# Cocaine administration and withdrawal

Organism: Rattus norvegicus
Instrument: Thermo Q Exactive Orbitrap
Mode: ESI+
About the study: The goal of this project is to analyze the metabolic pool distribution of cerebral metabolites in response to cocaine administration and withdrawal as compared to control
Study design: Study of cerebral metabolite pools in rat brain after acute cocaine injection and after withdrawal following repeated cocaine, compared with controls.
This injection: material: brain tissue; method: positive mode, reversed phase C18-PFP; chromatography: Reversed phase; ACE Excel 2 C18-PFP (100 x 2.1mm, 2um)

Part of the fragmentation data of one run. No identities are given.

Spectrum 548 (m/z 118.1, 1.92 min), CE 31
#mass/charge,RelativeIntensity
72.1,100

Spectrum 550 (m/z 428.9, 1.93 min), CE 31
#mass/charge,RelativeIntensity
347.7,100

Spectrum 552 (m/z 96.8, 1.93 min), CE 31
#mass/charge,RelativeIntensity
55.2,69
69.0,100
79.1,52
97.1,12

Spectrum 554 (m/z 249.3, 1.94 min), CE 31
#mass/charge,RelativeIntensity
72.1,4
81.1,11
85.1,24
95.1,18
109.2,5
113.1,23
119.2,2
121.1,5
122.2,15
137.1,100
138.2,11
148.1,3
153.1,4
161.2,3
176.2,6
177.5,3
178.1,40
179.2,8
193.2,4
204.1,3
221.2,18
222.2,4
230.2,2
249.2,21

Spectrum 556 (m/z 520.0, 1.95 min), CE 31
#mass/charge,RelativeIntensity
154.1,3
196.1,100
358.0,27

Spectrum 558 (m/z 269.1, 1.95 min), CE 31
#mass/charge,RelativeIntensity
206.1,14
223.1,27
252.0,100
253.1,4

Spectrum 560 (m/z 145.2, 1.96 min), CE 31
#mass/charge,RelativeIntensity
85.1,100
86.1,6
99.2,3
103.0,5
127.1,47

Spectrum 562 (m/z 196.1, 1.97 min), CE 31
#mass/charge,RelativeIntensity
58.2,4
70.2,3
89.1,17
107.1,2
121.2,30
133.1,19
138.1,9
140.2,7
151.2,5
154.1,4
164.0,78
168.1,100
169.2,8
177.0,9
178.0,5
179.1,3
181.1,15
196.2,5

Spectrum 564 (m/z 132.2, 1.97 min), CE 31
#mass/charge,RelativeIntensity
86.2,100

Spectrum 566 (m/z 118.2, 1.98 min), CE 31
#mass/charge,RelativeIntensity
72.2,100

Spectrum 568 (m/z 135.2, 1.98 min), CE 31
#mass/charge,RelativeIntensity
89.1,100
107.1,3

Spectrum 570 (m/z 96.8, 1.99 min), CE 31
#mass/charge,RelativeIntensity
55.2,30
56.0,16
67.3,4
68.1,30
69.2,100
79.1,47
97.1,19

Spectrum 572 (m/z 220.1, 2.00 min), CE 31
#mass/charge,RelativeIntensity
72.2,2
90.1,40
116.1,5
174.2,3
184.1,25
202.1,100
203.2,3

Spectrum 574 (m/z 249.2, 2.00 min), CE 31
#mass/charge,RelativeIntensity
72.2,3
81.2,13
85.1,22
95.1,17
109.3,5
113.1,25
121.1,6
122.2,18
137.1,100
138.2,10
148.1,4
153.2,3
161.2,4
176.1,7
177.4,3
178.2,39
179.2,9
193.2,4
220.2,5
221.3,18
222.3,3
231.1,2
249.2,25

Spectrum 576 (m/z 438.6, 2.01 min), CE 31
#mass/charge,RelativeIntensity
137.2,18
196.1,73
223.2,52
224.2,16
297.2,15
335.3,16
337.3,63
352.4,13
354.2,30
373.1,16
378.1,15
379.1,40
380.3,14
391.4,15
394.0,15
401.2,27
406.3,18
409.4,18
410.1,17
417.4,24
419.2,21
420.1,87
421.1,100
422.1,25
423.1,54
427.1,15
428.8,45
429.9,14

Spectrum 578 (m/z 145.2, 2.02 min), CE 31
#mass/charge,RelativeIntensity
85.1,100
86.1,7
99.1,3
103.2,5
127.0,48

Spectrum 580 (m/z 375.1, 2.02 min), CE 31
#mass/charge,RelativeIntensity
223.2,6
340.2,66
357.0,25
358.0,100

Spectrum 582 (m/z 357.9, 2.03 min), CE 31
#mass/charge,RelativeIntensity
137.1,2
154.1,3
196.1,100
339.2,3
340.2,6

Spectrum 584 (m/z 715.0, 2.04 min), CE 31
#mass/charge,RelativeIntensity
209.1,2
339.4,2
340.3,3
356.0,3
357.0,4
358.0,100
454.3,4
520.0,7
553.3,2
612.4,5
630.1,2
631.4,4
634.3,4
649.9,3
655.3,3
662.6,4
665.4,2
679.5,3
682.2,4
693.7,3
695.9,2
696.6,2
697.6,2
698.9,2
701.4,4
703.7,3

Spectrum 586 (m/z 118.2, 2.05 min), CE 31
#mass/charge,RelativeIntensity
72.1,100

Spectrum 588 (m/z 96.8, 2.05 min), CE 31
#mass/charge,RelativeIntensity
55.3,29
67.1,4
69.1,94
79.1,100
97.1,11

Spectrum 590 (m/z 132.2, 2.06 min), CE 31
#mass/charge,RelativeIntensity
86.2,100

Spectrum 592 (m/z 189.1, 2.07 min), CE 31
#mass/charge,RelativeIntensity
132.2,20
143.1,100
171.0,56

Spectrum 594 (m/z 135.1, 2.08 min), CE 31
#mass/charge,RelativeIntensity
89.1,100
107.1,3

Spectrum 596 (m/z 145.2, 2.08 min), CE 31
#mass/charge,RelativeIntensity
85.1,100
86.1,6
99.1,2
103.2,5
126.5,3
127.2,44

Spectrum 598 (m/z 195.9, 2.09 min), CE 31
#mass/charge,RelativeIntensity
70.1,9
89.1,3
133.0,3
137.1,3
138.2,6
151.1,3
154.1,5
163.9,100
177.1,5
178.1,7
179.1,3

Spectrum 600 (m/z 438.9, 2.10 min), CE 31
#mass/charge,RelativeIntensity
135.2,4
152.1,30
153.2,2
194.1,3
223.2,100
224.1,10
355.7,3
360.6,3

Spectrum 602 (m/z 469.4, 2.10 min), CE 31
#mass/charge,RelativeIntensity
152.2,2
156.5,6
157.2,71
185.0,100
186.1,9
222.3,2
235.2,6
256.2,12
280.3,3
285.2,5
348.2,5
358.3,2
367.3,3
391.2,4
407.9,3
414.3,3
419.1,11
421.2,3
423.3,10
427.3,3
444.7,4
448.1,12
450.2,16
451.2,18
451.8,23
453.9,15
456.2,5
460.2,3

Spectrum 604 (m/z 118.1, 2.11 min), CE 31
#mass/charge,RelativeIntensity
72.2,100

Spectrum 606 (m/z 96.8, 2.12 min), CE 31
#mass/charge,RelativeIntensity
55.2,30
67.2,7
68.1,10
69.2,100
78.2,12
79.2,82
81.0,15
82.0,6

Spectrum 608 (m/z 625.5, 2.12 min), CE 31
#mass/charge,RelativeIntensity
185.0,8
256.1,10
275.2,7
391.2,13
419.1,17
430.3,6
485.9,5
494.3,7
503.5,100
504.5,13
532.2,13
540.3,26
558.0,10
559.4,8
563.6,63
564.3,72
565.2,10
571.8,20
572.5,14
579.6,19
600.5,6
601.6,18
602.8,6
607.4,33
608.2,21
610.1,11
613.2,6
614.0,10

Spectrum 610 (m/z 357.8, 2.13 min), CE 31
#mass/charge,RelativeIntensity
196.2,100
209.1,21
227.1,23
258.2,29
259.3,19
268.1,19
269.1,67
272.3,24
286.2,28
287.2,19
297.2,17
298.1,31
299.1,24
300.2,17
301.3,81
311.1,17
313.1,16
314.2,18
326.4,17
328.6,22
329.4,22
334.4,22
339.3,81
340.2,80
341.2,18
348.0,40
349.0,33
349.8,18

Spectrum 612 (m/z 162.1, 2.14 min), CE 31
#mass/charge,RelativeIntensity
74.2,6
81.0,4
87.1,8
100.1,5
101.0,15
102.1,7
103.1,6
105.2,13
106.2,5
113.3,4
115.1,13
116.2,23
117.2,20
119.1,13
121.2,19
123.0,5
129.2,19
130.0,33
131.9,40
133.1,32
134.1,23
135.2,22
143.1,43
144.1,88
145.1,100
153.5,14
155.2,4
162.1,47

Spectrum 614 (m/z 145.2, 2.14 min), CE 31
#mass/charge,RelativeIntensity
85.1,100
86.2,6
99.2,3
103.1,5
127.1,47

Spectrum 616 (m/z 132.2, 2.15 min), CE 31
#mass/charge,RelativeIntensity
86.2,100

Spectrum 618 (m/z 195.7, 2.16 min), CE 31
#mass/charge,RelativeIntensity
70.2,9
89.2,4
133.2,4
137.1,5
138.2,14
139.2,2
149.1,2
150.1,4
151.1,4
153.1,4
154.1,11
163.9,100
167.1,3
177.1,9
178.1,10
179.1,20

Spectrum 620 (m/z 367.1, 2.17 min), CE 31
#mass/charge,RelativeIntensity
229.1,12
271.2,4
331.1,10
349.1,100

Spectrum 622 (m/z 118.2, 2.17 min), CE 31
#mass/charge,RelativeIntensity
72.1,100

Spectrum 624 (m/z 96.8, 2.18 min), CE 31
#mass/charge,RelativeIntensity
55.2,30
56.1,5
67.3,9
69.1,83
79.2,100

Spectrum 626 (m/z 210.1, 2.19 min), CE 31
#mass/charge,RelativeIntensity
191.1,28
192.1,100
193.1,41

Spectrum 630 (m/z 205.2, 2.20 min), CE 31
#mass/charge,RelativeIntensity
188.2,100

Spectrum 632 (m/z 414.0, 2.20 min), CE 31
#mass/charge,RelativeIntensity
146.2,3
188.1,31
191.1,5
192.1,17
193.2,7
205.1,91
210.1,100

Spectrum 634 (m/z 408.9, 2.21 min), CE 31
#mass/charge,RelativeIntensity
146.1,2
188.1,30
205.1,100

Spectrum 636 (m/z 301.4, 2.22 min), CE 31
#mass/charge,RelativeIntensity
101.1,11
145.1,100
146.1,11
159.1,44
160.2,14
161.2,4
185.3,4
187.1,5
188.2,4
193.3,4
201.2,63
202.2,17
203.2,19
204.3,4
216.3,4
218.3,3
220.2,12
229.2,5
230.3,11
241.3,4
242.3,4
244.2,100
245.2,43
246.2,4
259.3,5
271.2,7
286.2,83
287.2,18

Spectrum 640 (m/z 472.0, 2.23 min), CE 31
#mass/charge,RelativeIntensity
135.1,2
152.1,25
194.2,3
223.1,100
224.1,12
267.2,4
354.0,2
405.2,2
410.4,3
454.2,3
459.6,3

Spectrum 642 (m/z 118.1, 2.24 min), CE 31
#mass/charge,RelativeIntensity
72.1,100

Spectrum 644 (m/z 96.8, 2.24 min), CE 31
#mass/charge,RelativeIntensity
55.2,36
56.0,3
58.3,6
68.2,27
69.2,61
79.1,100
96.8,9

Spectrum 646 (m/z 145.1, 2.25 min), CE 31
#mass/charge,RelativeIntensity
85.1,100
86.2,6
99.1,4
103.1,5
127.1,51

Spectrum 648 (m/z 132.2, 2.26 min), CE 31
#mass/charge,RelativeIntensity
86.1,100

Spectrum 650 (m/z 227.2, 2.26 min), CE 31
#mass/charge,RelativeIntensity
100.1,6
209.2,100
210.2,6

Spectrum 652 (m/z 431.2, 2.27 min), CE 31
#mass/charge,RelativeIntensity
129.1,2
157.1,6
175.2,4
203.1,14
223.4,2
279.3,2
288.3,5
315.2,2
317.3,6
335.9,15
337.6,3
343.1,4
344.9,8
349.9,13
357.8,6
358.9,6
402.0,4
404.9,3
409.3,2
413.3,12
414.3,17
415.4,3
419.2,100
422.9,2
